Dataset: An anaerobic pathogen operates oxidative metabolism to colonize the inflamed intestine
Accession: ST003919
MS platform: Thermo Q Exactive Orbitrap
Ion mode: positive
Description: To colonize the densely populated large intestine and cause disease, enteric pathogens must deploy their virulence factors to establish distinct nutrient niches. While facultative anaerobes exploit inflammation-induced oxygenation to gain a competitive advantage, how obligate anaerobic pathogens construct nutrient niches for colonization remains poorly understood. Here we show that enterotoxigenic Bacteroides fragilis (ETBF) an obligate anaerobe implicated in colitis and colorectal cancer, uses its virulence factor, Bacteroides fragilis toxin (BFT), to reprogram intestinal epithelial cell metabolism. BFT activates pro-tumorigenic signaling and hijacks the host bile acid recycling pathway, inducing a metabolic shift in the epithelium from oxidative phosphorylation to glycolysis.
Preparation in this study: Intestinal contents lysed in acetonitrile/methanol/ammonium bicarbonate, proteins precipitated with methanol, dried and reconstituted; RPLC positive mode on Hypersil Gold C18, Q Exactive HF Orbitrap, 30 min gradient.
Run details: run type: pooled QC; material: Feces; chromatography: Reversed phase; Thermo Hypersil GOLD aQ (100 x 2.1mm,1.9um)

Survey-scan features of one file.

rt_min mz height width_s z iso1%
0.24 83.0609 5.1e5 4 - -
0.25 141.9587 1.3e6 1 - -
0.26 134.0812 8.7e5 1 - -
0.26 82.5376 3.5e5 1 - -
0.26 158.9614 7.9e5 37 - -
0.27 139.9822 3.9e5 41 - -
0.28 141.9587 1.3e6 1 - -
0.28 134.0812 8.2e5 1 - -
0.29 83.0609 4.8e5 2 - -
0.30 82.5376 4.0e5 2 - -
0.30 90.5262 7.4e5 7 - -
0.30 134.0812 8.3e5 2 - -
0.31 141.9587 1.3e6 2 - -
0.31 162.9982 4.5e5 16 - -
0.31 82.5376 3.8e5 2 - -
0.32 141.9587 1.3e6 1 - -
0.32 134.0812 8.3e5 1 - -
0.33 99.0555 4.7e5 13 - -
0.33 141.9587 1.3e6 2 - -
0.33 81.5211 3.1e5 2 - -
0.34 83.0609 5.4e5 4 - -
0.37 82.5376 3.5e5 1 - -
0.38 99.0555 4.6e5 2 - -
0.38 141.9587 1.3e6 3 - -
0.38 134.0812 8.7e5 6 - -
0.38 82.5376 3.9e5 1 - -
0.39 106.0863 8.8e5 2 - -
0.40 83.0609 5.2e5 1 - -
0.40 99.0555 4.5e5 3 - -
0.40 82.5376 3.8e5 2 - -
0.40 106.0863 9.2e5 2 - -
0.41 76.0395 4.4e5 3 - -
0.42 89.5071 3.8e5 4 - -
0.43 141.9587 1.3e6 1 - -
0.43 83.0609 4.9e5 1 - -
0.43 162.9982 4.2e5 12 - -
0.43 82.5376 3.8e5 2 - -
0.44 106.0863 9.0e5 2 - -
0.44 141.9587 1.3e6 1 - -
0.46 83.0609 5.0e5 2 - -
